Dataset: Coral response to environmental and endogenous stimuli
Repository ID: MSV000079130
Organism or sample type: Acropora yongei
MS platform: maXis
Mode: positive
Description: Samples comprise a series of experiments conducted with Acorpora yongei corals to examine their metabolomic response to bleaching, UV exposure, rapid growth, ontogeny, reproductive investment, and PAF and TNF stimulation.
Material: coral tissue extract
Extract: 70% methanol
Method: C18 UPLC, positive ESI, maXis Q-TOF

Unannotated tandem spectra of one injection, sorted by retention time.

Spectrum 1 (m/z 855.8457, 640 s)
158.961:33 179.066:17 200.954:18 226.951:100 243.940:17 294.942:29 319.035:18 329.178:20 336.938:17 362.928:39 378.926:25 381.829:20 389.163:19 430.833:18 437.014:17 446.914:46 447.897:41 498.900:20 514.904:16 516.903:19 593.465:21 676.871:17

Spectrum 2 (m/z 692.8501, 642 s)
150.128:16 158.966:39 216.926:37 226.954:100 227.960:16 242.925:18 245.113:17 265.966:27 273.148:22 279.273:18 284.912:14 336.926:29 352.899:18 353.890:16 354.895:15 363.110:18 420.887:15 421.887:37 422.034:19 422.893:15 472.889:27 521.133:15

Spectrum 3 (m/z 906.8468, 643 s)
158.962:18 216.926:10 226.951:58 336.935:14 362.927:31 363.925:15 363.982:9 366.248:10 420.894:10 430.914:100 474.919:11 498.901:25 499.901:10 564.920:10 566.889:31 567.899:11 634.875:18 676.868:10 817.594:12 838.519:10 838.865:9 904.608:12

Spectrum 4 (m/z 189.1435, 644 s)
118.962:11 134.097:100 135.102:8 136.103:12 146.084:14 147.087:10 149.121:27 150.122:9 157.983:7 158.091:13 159.091:13 160.111:23 170.094:14 173.084:6 173.110:10 174.119:11

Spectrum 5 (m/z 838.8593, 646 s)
158.961:17 226.951:100 227.949:16 228.949:9 242.924:10 277.917:11 294.940:27 295.945:14 338.983:12 362.926:65 430.915:93 431.916:16 498.743:9 498.898:32 499.897:10 510.793:9 566.899:17 567.910:8 568.895:10 635.343:9 643.980:10 702.885:12

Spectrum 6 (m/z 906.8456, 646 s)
226.951:69 242.916:12 288.986:13 343.129:11 362.927:58 363.932:19 381.295:11 429.853:14 430.912:100 432.924:14 454.682:12 472.126:12 498.907:26 530.844:12 566.881:16 589.900:12 634.898:11 635.897:13 765.231:12 768.786:11 783.852:12 838.842:14

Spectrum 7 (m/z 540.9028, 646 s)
129.986:11 135.006:26 158.962:24 174.959:12 197.977:11 200.852:10 200.952:100 215.088:15 218.919:15 226.953:14 229.193:12 238.988:12 248.950:11 265.962:17 269.969:13 270.970:13 290.969:14 352.852:10 405.216:10 446.966:13 475.305:11 531.486:12

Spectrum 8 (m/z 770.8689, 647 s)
158.965:65 162.938:11 163.110:10 209.080:9 226.952:100 242.933:10 245.075:10 251.135:9 259.918:10 294.939:38 343.226:9 362.927:95 363.932:15 364.921:9 397.895:9 430.917:42 431.919:17 463.389:8 498.897:9 499.376:10 502.880:9 598.853:9

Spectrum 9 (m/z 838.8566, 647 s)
158.966:30 216.919:12 226.952:90 243.943:14 266.950:11 270.983:10 294.938:11 310.936:12 362.927:68 363.929:18 364.932:11 401.931:10 428.922:11 430.915:100 498.905:31 498.958:11 521.242:12 566.884:26 568.906:13 702.873:16 718.876:11 770.781:11

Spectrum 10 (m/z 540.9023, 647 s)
111.042:13 132.969:15 135.004:19 158.966:13 174.954:9 184.891:13 200.952:100 219.975:9 226.947:21 230.929:13 236.136:9 265.952:11 266.976:10 269.120:9 298.911:12 309.177:10 311.217:12 334.176:14 336.921:9 402.737:11 503.346:12 507.798:14

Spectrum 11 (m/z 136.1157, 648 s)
94.066:7 96.085:4 103.053:6 106.064:27 107.070:6 116.065:4 118.064:12 119.073:4 120.081:41 121.089:100 122.090:22 132.082:5 134.099:15 136.112:31

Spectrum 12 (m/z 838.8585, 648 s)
208.945:9 213.082:9 217.101:9 226.950:94 227.945:9 228.964:11 265.963:10 270.972:9 294.940:14 296.955:10 362.931:62 366.969:10 430.913:100 432.913:15 472.898:10 483.228:10 498.899:29 499.915:19 511.916:12 566.895:18 567.889:11 634.882:16

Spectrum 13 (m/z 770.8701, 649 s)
158.964:10 159.967:6 200.948:5 216.922:5 226.953:100 227.956:5 231.087:6 242.925:5 265.963:7 294.937:21 295.948:5 333.954:5 362.929:41 430.918:27 431.929:5 437.876:5 490.879:5 498.914:10 538.910:5 640.845:5 663.839:5 697.493:5

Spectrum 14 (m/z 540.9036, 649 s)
123.045:15 129.989:13 135.007:22 158.962:24 159.972:13 173.080:11 193.083:15 197.972:12 200.952:100 201.957:14 202.997:16 226.950:10 228.959:9 238.952:11 243.946:10 263.130:9 265.982:10 270.981:10 371.152:12 436.507:8 475.337:9 539.275:10

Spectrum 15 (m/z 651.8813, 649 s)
124.101:15 158.965:32 200.951:15 226.951:100 227.957:18 242.932:18 243.944:48 246.105:22 295.941:16 310.831:14 311.942:15 336.925:24 379.935:17 395.244:18 401.935:15 404.915:14 411.282:19 423.311:19 447.001:17 466.845:16 514.887:16 541.898:15

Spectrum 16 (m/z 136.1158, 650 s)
95.067:4 106.065:14 118.065:6 120.082:55 121.089:100 122.092:23 123.083:4 134.098:27 136.113:32

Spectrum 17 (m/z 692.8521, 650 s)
135.008:11 158.964:9 200.955:13 216.923:66 217.924:12 218.920:15 226.951:100 270.984:11 278.179:12 284.914:10 362.913:17 393.299:9 404.925:13 405.365:11 412.921:13 417.914:10 430.905:14 435.903:11 447.025:14 488.407:9 502.877:11 506.351:14

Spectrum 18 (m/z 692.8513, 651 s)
120.990:11 129.990:12 153.087:12 158.960:18 216.923:10 217.935:12 218.917:19 226.950:100 265.960:21 267.106:10 319.152:12 336.927:20 352.899:17 354.908:13 362.928:13 420.883:14 434.882:12 448.934:12 489.908:12 582.875:12 689.379:10 690.456:10

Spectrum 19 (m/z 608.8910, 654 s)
129.987:18 135.000:19 158.964:27 159.034:21 200.953:100 226.952:37 228.948:19 257.125:21 271.060:17 283.281:16 294.935:20 336.929:90 336.967:17 337.956:19 362.928:20 401.944:22 404.915:54 430.930:18 472.905:22 489.068:18 524.824:19 606.393:39

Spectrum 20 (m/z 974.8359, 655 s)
134.016:18 135.872:17 150.135:19 200.952:17 226.952:86 270.978:19 311.218:15 362.928:46 363.175:19 430.921:100 432.918:27 498.904:67 554.935:15 566.889:37 567.011:18 568.892:22 634.886:40 635.904:16 702.849:27 702.857:20 702.878:30 838.253:20

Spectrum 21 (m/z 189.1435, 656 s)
115.054:12 119.059:8 121.967:12 130.964:12 134.096:75 134.122:10 135.104:12 148.112:11 149.121:100 150.127:22 159.087:9 159.105:10 160.128:14 161.114:5 172.118:12 173.109:11 174.130:7 175.144:13

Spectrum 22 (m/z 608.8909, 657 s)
129.984:11 135.001:9 186.992:9 200.952:100 201.959:11 226.954:34 270.973:26 270.997:10 336.930:53 355.073:10 401.948:9 404.913:28 406.951:16 407.962:10 430.910:10 472.899:23 474.933:10 497.372:11 579.310:13 605.405:11 606.450:9 607.341:11

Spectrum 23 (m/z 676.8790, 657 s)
158.967:16 200.951:21 226.955:42 242.933:13 259.918:14 265.962:13 270.976:18 294.941:24 336.928:100 338.969:14 362.930:25 366.911:17 368.144:15 385.676:29 404.917:94 405.917:14 472.217:16 472.910:28 474.937:14 498.904:15 540.876:17 673.394:14

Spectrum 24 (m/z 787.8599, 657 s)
158.965:24 213.114:12 226.952:100 242.924:12 243.942:22 265.969:14 308.939:13 310.939:11 311.918:14 352.905:14 362.922:33 378.910:18 379.912:11 379.942:17 394.306:10 404.364:11 430.915:20 446.898:14 446.983:11 447.904:26 448.980:14 705.852:11

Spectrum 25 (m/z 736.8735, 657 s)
149.029:16 158.964:34 226.952:100 270.988:17 338.149:16 362.920:52 378.898:14 381.297:19 383.958:14 394.884:19 395.097:14 404.914:14 430.915:59 432.954:21 447.903:38 462.888:25 498.931:22 502.882:21 516.929:15 612.858:14 624.838:17 634.881:22

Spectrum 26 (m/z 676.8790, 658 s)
140.956:11 158.961:16 200.952:35 226.949:59 265.960:12 268.942:11 276.924:13 307.212:12 336.925:100 338.975:12 362.928:21 404.910:51 417.887:14 430.904:19 439.848:12 472.908:36 474.933:18 540.890:34 566.878:11 582.872:11 608.870:12 639.818:12

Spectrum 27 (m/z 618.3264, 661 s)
158.966:24 226.952:30 226.991:15 227.951:13 232.050:14 250.171:15 286.183:13 315.056:20 317.058:13 333.065:41 334.090:13 335.060:21 337.085:14 396.983:13 472.919:13 481.221:13 490.402:13 521.225:100 522.234:31 523.222:45 524.227:23 578.286:18

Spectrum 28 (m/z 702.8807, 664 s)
98.918:4 158.963:19 226.953:100 265.965:5 294.941:26 362.927:29 428.077:4 430.918:11 566.875:7 633.390:4 699.648:4 699.985:5 700.484:7

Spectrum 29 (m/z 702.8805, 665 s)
158.968:12 169.048:4 204.932:6 226.953:100 227.956:8 289.133:5 294.939:19 362.926:28 363.932:6 371.267:4 426.983:4 430.913:7 490.883:5 517.451:4 546.830:4 568.954:6 570.874:4

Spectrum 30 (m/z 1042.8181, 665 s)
226.953:100 226.991:17 242.929:29 270.974:12 294.940:24 360.986:16 362.924:31 363.922:12 420.886:16 430.917:38 447.898:11 498.906:38 566.895:28 567.868:12 634.882:29 635.889:13 639.475:11 702.855:45 770.799:12 770.858:35 787.833:14 906.859:11

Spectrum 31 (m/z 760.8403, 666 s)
216.925:17 226.953:100 228.965:14 253.104:15 265.977:21 293.171:18 352.896:18 354.896:25 362.930:29 418.941:14 420.888:29 422.897:23 430.910:21 433.307:15 433.365:14 446.951:16 474.943:15 503.820:20 514.887:18 600.848:14 608.904:16 609.892:15

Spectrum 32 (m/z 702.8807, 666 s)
158.964:11 226.952:100 227.955:11 228.954:7 294.937:8 362.926:31 430.914:13 431.932:5 498.911:5 502.922:4

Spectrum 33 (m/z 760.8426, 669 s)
158.969:17 193.085:22 200.951:21 226.953:100 281.932:17 293.156:15 294.931:15 336.919:35 352.901:28 353.264:20 354.889:22 362.932:24 416.365:16 420.888:28 421.904:25 422.879:16 423.101:15 431.274:16 488.867:22 502.877:20 540.897:21 750.811:15

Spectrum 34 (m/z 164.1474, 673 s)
105.066:4 107.071:8 117.071:5 118.066:5 119.091:6 120.081:9 121.088:4 134.098:56 135.105:100 136.081:5 136.106:7 138.094:5 146.100:4 148.116:13 149.119:17 150.121:5 162.111:5

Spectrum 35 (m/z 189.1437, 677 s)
115.058:12 121.089:8 130.064:4 132.073:12 134.096:100 135.103:12 148.108:12 149.121:67 150.126:11 156.069:11 158.087:12 160.112:10 171.067:12 172.110:15 173.113:12 174.112:13 185.116:7 189.142:24

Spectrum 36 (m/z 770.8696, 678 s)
158.963:15 200.951:6 226.953:100 294.941:18 329.250:4 343.130:6 362.929:59 363.932:6 364.932:6 364.959:5 366.374:4 366.912:5 378.906:5 396.880:5 413.257:5 420.898:6 430.917:62 447.889:5 498.901:12 499.929:8 507.135:5 566.891:9

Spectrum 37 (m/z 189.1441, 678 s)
118.965:9 133.075:8 134.096:100 135.100:10 145.096:15 146.090:7 149.123:73 150.127:13 159.089:10 160.110:15 173.108:11 174.107:10 174.131:10

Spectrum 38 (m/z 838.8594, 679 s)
158.966:8 186.124:11 189.123:9 216.917:11 226.953:72 227.957:11 228.958:18 243.945:9 272.985:10 294.936:32 362.927:99 364.939:8 405.934:8 430.914:100 432.912:8 469.936:9 472.898:13 498.902:27 566.891:19 634.878:17 635.915:9 638.910:8

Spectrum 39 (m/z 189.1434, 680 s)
106.903:7 120.080:15 134.097:100 135.105:12 145.088:8 148.112:21 149.120:96 150.122:15 159.098:16 160.107:14 161.118:13 168.946:5 174.117:14 174.123:8

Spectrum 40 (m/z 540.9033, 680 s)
129.985:9 135.002:13 158.966:13 164.915:8 174.956:9 197.115:13 200.951:100 218.972:14 226.952:11 231.095:14 243.122:9 255.121:9 265.967:12 267.102:10 271.977:14 295.177:11 298.915:10 407.242:12 451.369:14 471.348:16 516.010:9 537.449:12

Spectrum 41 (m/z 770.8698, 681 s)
158.963:23 160.969:7 216.924:10 226.951:100 227.959:10 265.964:8 294.940:31 305.182:7 310.914:8 352.900:8 362.172:9 362.931:79 363.929:12 404.919:7 430.909:47 431.908:12 498.902:11 499.899:7 502.679:7 521.390:8 522.899:8 533.350:8

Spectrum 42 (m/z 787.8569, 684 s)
200.954:30 226.952:100 232.107:16 242.930:27 243.948:19 295.163:19 343.199:13 353.091:12 362.926:44 378.921:20 420.909:17 430.913:41 446.894:16 447.904:23 481.233:17 498.897:17 608.867:13 678.494:13 694.796:15 718.586:16 727.614:13 749.671:14

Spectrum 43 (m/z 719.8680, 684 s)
107.970:17 135.003:18 135.056:20 158.965:17 216.919:17 226.952:100 227.209:18 227.957:18 242.936:19 243.941:39 244.953:17 270.983:17 310.933:22 311.928:20 336.938:25 338.972:20 362.931:18 379.923:18 380.953:17 381.295:25 461.176:25 464.932:20

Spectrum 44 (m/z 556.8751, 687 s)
123.045:20 129.993:16 158.964:49 160.974:18 185.039:19 195.998:14 200.952:50 216.920:75 217.000:16 218.925:14 226.758:15 226.951:100 238.151:15 276.931:15 285.138:21 313.871:15 352.896:14 366.231:16 385.170:15 429.146:14 553.847:15 554.370:27

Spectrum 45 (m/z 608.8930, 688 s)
129.985:15 132.969:12 135.002:16 158.963:17 159.971:8 200.953:100 214.027:11 223.094:9 226.951:21 227.952:9 242.941:8 266.968:8 270.977:9 315.037:8 322.238:8 336.928:23 336.989:9 362.946:10 372.137:8 391.930:9 420.885:8 507.336:8

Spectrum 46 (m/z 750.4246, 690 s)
181.084:5 200.955:7 226.951:6 329.115:5 366.930:9 393.293:6 407.217:9 456.976:7 504.891:6 510.334:6 514.894:6 548.914:7 614.912:7 709.376:100 709.763:6 710.381:52 711.381:56 712.382:25 716.118:6 731.318:6 746.589:6 750.417:6

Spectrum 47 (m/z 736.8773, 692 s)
173.076:14 200.948:23 218.919:16 226.952:100 227.950:15 242.954:15 294.942:16 355.113:15 362.923:58 363.928:13 401.945:13 430.909:47 432.932:20 459.895:16 498.902:16 502.880:17 536.917:17 538.796:18 566.885:19 567.069:14 702.867:22 733.634:14

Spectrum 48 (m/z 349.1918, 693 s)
135.100:44 136.006:84 147.005:100 150.119:81 151.131:100 164.930:76 191.065:79 216.043:65 228.043:60 230.063:69 289.142:27 292.114:44 331.278:74 334.171:81 347.255:85

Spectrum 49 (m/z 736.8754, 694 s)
90.979:13 135.000:13 158.967:11 200.956:19 226.952:100 227.956:12 228.958:11 291.227:13 362.921:11 363.924:10 364.923:19 394.879:11 404.906:12 406.961:10 430.911:21 464.884:13 498.906:24 566.896:22 567.906:13 601.079:10 693.857:13 733.548:11

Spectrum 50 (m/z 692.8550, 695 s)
135.001:28 159.964:13 216.927:15 218.917:26 218.941:14 226.952:100 265.963:17 294.949:39 295.188:13 301.067:15 336.930:21 362.930:31 420.882:24 421.904:28 430.921:35 431.931:16 488.878:26 498.923:17 507.311:17 556.867:16 557.022:14 608.888:16

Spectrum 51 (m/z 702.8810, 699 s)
158.964:29 226.952:100 294.942:9 304.981:4 336.938:4 362.927:47 363.931:5 430.915:7 498.902:5

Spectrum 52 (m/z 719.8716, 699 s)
90.977:18 226.953:100 230.926:18 235.127:21 243.948:22 244.918:23 270.972:18 294.935:20 310.930:19 311.928:18 336.926:26 362.928:24 378.920:18 379.921:25 380.949:19 405.974:19 447.896:16 465.220:15 471.936:17 494.574:15 514.896:18 611.872:21

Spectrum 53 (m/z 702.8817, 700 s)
158.965:10 226.951:100 227.956:4 294.937:19 362.926:23 363.930:5 430.910:9 502.884:4

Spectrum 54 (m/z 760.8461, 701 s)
200.956:12 209.059:16 216.918:22 226.950:100 230.937:13 265.962:13 281.935:12 336.919:13 352.895:21 362.922:34 404.899:12 409.976:12 410.862:12 420.884:18 422.891:12 430.908:22 540.890:12 556.871:15 558.899:14 566.888:14 689.428:14 759.010:12

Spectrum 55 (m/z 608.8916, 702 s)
135.007:9 158.961:9 200.952:100 216.924:8 226.039:7 226.950:41 227.955:8 251.124:8 265.962:8 267.055:8 270.975:9 271.972:10 295.110:8 299.052:14 306.253:8 367.909:7 378.917:8 430.908:7 569.486:8 570.864:8 606.427:9 606.868:9

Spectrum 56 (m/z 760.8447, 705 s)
158.964:17 200.953:18 216.924:34 218.918:16 226.953:100 265.960:19 268.122:18 294.937:25 310.915:22 352.895:24 362.922:41 404.920:14 420.897:19 421.928:16 422.866:21 489.888:20 537.201:20 540.909:14 556.865:15 570.892:15 676.864:15 757.655:15

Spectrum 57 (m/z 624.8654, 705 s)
129.995:15 158.965:37 200.954:39 216.924:40 218.920:25 226.953:100 227.954:25 243.946:12 263.136:12 264.934:16 265.965:12 277.141:16 284.903:18 284.985:12 298.919:15 354.908:20 366.900:14 367.354:15 370.875:12 621.550:15 622.051:16 623.280:14

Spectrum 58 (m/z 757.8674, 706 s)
130.978:19 150.022:20 158.963:48 205.048:19 216.924:22 226.951:100 265.966:22 284.913:24 336.932:49 352.896:27 362.925:25 395.291:18 420.887:20 425.122:19 430.905:21 472.912:29 475.224:19 489.120:20 498.906:21 509.311:19 651.193:21 755.711:19

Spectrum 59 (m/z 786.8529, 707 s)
158.967:45 174.941:21 226.954:100 268.966:23 270.967:21 311.932:23 362.922:62 379.923:23 430.908:26 447.911:48 448.948:33 469.928:21 514.881:44 515.895:30 566.933:24 582.878:39 583.889:46 634.867:22 638.850:21 673.900:22 719.864:21 720.884:35

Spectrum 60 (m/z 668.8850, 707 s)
200.954:15 226.952:100 227.956:26 242.934:18 243.940:14 270.985:27 330.024:14 352.899:29 362.936:39 363.926:14 368.351:14 397.178:14 400.146:18 430.914:32 464.347:15 469.076:18 474.946:15 498.906:14 531.875:18 634.885:24 635.642:18 663.866:15

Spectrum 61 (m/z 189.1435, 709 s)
106.903:13 118.068:12 120.075:16 134.052:15 134.097:100 135.100:27 148.107:13 149.122:60 150.122:6 158.092:14 158.144:5 160.110:15 161.121:13 173.107:28 174.099:12

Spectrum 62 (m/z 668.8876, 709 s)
158.966:12 226.953:100 244.916:12 267.968:10 294.940:12 310.925:10 328.892:13 336.918:31 362.926:19 379.933:11 430.911:23 431.915:12 464.894:10 494.920:12 498.893:20 506.875:10 547.997:11 566.875:11 568.884:16 598.853:11 634.877:17 666.718:11

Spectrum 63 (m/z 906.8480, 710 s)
216.927:12 226.954:93 227.957:12 261.164:11 265.961:11 294.943:20 295.943:13 362.929:85 401.934:13 430.914:100 431.920:17 498.903:69 499.899:14 500.340:18 566.884:29 568.893:11 624.837:12 634.881:22 635.875:12 705.898:13 786.903:12 830.814:11
